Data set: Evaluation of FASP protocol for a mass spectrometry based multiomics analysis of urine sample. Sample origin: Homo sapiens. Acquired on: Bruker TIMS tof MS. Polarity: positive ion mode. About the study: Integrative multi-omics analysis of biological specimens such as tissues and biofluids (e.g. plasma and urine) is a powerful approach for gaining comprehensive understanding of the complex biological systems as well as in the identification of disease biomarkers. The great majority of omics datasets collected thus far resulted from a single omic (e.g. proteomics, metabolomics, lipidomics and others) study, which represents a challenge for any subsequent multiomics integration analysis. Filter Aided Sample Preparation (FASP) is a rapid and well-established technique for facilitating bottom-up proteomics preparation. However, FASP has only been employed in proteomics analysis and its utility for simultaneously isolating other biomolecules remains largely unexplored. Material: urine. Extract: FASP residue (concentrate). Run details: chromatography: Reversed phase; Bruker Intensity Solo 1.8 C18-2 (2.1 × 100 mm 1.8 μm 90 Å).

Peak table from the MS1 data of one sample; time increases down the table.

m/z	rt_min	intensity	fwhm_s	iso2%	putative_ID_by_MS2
282.1187	2.19	2.2e5	5	2
150.0769	2.19	6.8e4	5	-	C6H8N5+
302.0859	2.20	4.1e4	6	4	C12H16NO8+
215.1384	2.20	1.4e4	14	-
72.0806	2.21	2.1e4	9	-
220.1186	2.21	2.0e4	5	-
61.0395	2.22	2.4e4	12	-
341.0461	2.22	2.1e4	8	10
215.0154	2.24	3.4e4	18	-
169.0350	2.25	1.5e5	11	1	C5H5N4O3+
210.0601	2.25	3.2e4	10	3	C6H12NO7+
361.0614	2.25	2.7e4	8	-
166.0718	2.30	2.4e4	7	-	C6H8N5O+
262.1276	2.31	6.6e4	9	2	CAR 4:1;O2, C11H19NO6 [M+H]+
130.0493	2.31	3.3e4	13	-
137.0452	2.35	1.9e4	8	-	C5H5N4O+
346.1232	2.39	4.5e4	9	4
235.1181	2.48	1.9e4	13	3
220.1190	2.52	1.2e4	16	-
231.1444	2.53	3.5e4	15	-
202.1179	2.66	3.9e4	50	-	C8H16N3O3+
469.1040	2.70	5.0e4	21	11
262.1275	2.82	1.6e4	20	-	CAR 4:1;O2, C11H19NO6 [M+H]+
182.0806	3.05	3.6e4	18	-	C9H12NO3+
204.1337	3.09	1.8e4	17	-
288.1181	3.19	1.4e4	26	-	C11H18N3O6+
240.1085	3.32	1.8e4	19	-
256.0920	3.35	1.4e4	21	-	C10H14N3O5+
304.0653	3.41	2.7e4	25	-	C11H14NO9+
286.0549	3.41	2.0e4	23	-
276.0705	3.42	1.9e4	23	-
322.0758	3.43	5.3e4	25	-	C11H16NO10+
344.0577	3.44	1.8e4	25	-
258.0600	3.46	1.6e4	23	-
300.1545	3.53	5.4e4	17	3	C13H22N3O5+
324.0706	3.59	1.3e4	25	-
358.1597	3.60	3.3e4	20	4
241.1539	3.66	5.8e4	100	-	C12H21N2O3+
274.1024	3.67	1.7e4	47	-	C10H16N3O6+
218.1380	3.81	3.7e4	19	-
70.0651	3.91	2.3e4	2	-
60.0807	3.91	1.6e4	2	-
142.0859	3.91	1.3e4	2	-
527.5667	4.14	1.4e4	14	-
420.1237	4.18	1.8e4	25	-
245.1602	4.19	2.8e4	20	-	C10H21N4O3+
262.0372	4.30	5.5e4	34	-
216.0319	4.33	2.7e4	32	-
221.0914	4.39	2.0e4	20	-	C11H13N2O3+
203.0809	4.39	1.4e4	21	-	C11H11N2O2+
484.2210	4.40	1.5e4	4	-
276.1433	4.41	1.4e5	12	3
489.8926	4.43	1.8e4	3	-
300.1067	4.48	6.9e4	9	3	C13H18NO7+
260.1485	4.48	4.6e4	9	-	CAR 5:1;O, C12H21NO5 [M+H]+
508.8995	4.51	2.7e4	3	-
222.0787	4.52	1.4e4	8	8
628.6062	4.53	2.6e4	3	-
535.2224	4.53	2.6e4	4	-
471.7065	4.54	4.3e4	4	-
471.9571	4.54	3.8e4	3	-
607.6027	4.56	2.0e4	4	-
268.1030	4.57	4.5e4	5	-	Adenosine, C10H13N5O4 [M+H]+
136.0611	4.57	1.4e4	5	-	C5H6N5+
546.5821	4.61	5.9e4	4	-
567.7613	4.62	2.7e4	4	-
567.5105	4.62	2.4e4	4	-
292.1017	4.62	1.4e4	8	-
315.1765	4.63	1.6e4	5	-
262.1640	4.64	1.7e5	6	2	CAR 5:0;O, C12H23NO5 [M+H]+
321.0805	4.64	1.5e4	16	-
580.2605	4.64	1.3e4	4	-
542.2465	4.67	1.8e4	4	-
145.0489	4.68	3.1e4	13	-
522.7390	4.68	1.3e4	4	-
522.4879	4.68	1.2e4	5	-
286.1275	4.69	2.4e5	6	2
696.3150	4.69	1.6e4	3	-
153.0652	4.71	3.4e4	6	-	C7H9N2O2+
239.0993	4.71	2.9e4	6	-
217.1176	4.72	2.6e4	6	-	C9H17N2O4+
70.0649	4.73	2.9e4	8	-
307.1214	4.73	1.4e4	4	-	C14H19N4O2S+
290.1336	4.74	7.3e4	8	-	C11H20N3O6+
320.1694	4.74	1.9e4	5	-
233.1125	4.74	1.2e4	8	-
230.1379	4.77	1.5e4	7	-	CAR 4:1, C11H19NO4 [M+H]+
330.0587	4.78	4.4e4	5	3
272.1231	4.78	1.2e4	8	-
257.1123	4.79	1.1e5	7	2	C11H17N2O5+
254.1602	4.79	1.1e5	4	1
183.0505	4.79	5.4e4	5	-	C6H7N4O3+
269.1487	4.80	1.6e4	7	7
750.6689	4.81	3.7e4	4	-
410.1656	4.81	2.1e4	5	-	C17H24N5O7+
558.2498	4.81	2.1e4	4	-
326.0858	4.82	1.4e5	6	3	C14H16NO8+
215.1019	4.82	2.7e4	6	-	C9H15N2O4+
232.1284	4.82	2.2e4	5	-
375.1133	4.82	2.0e4	5	-
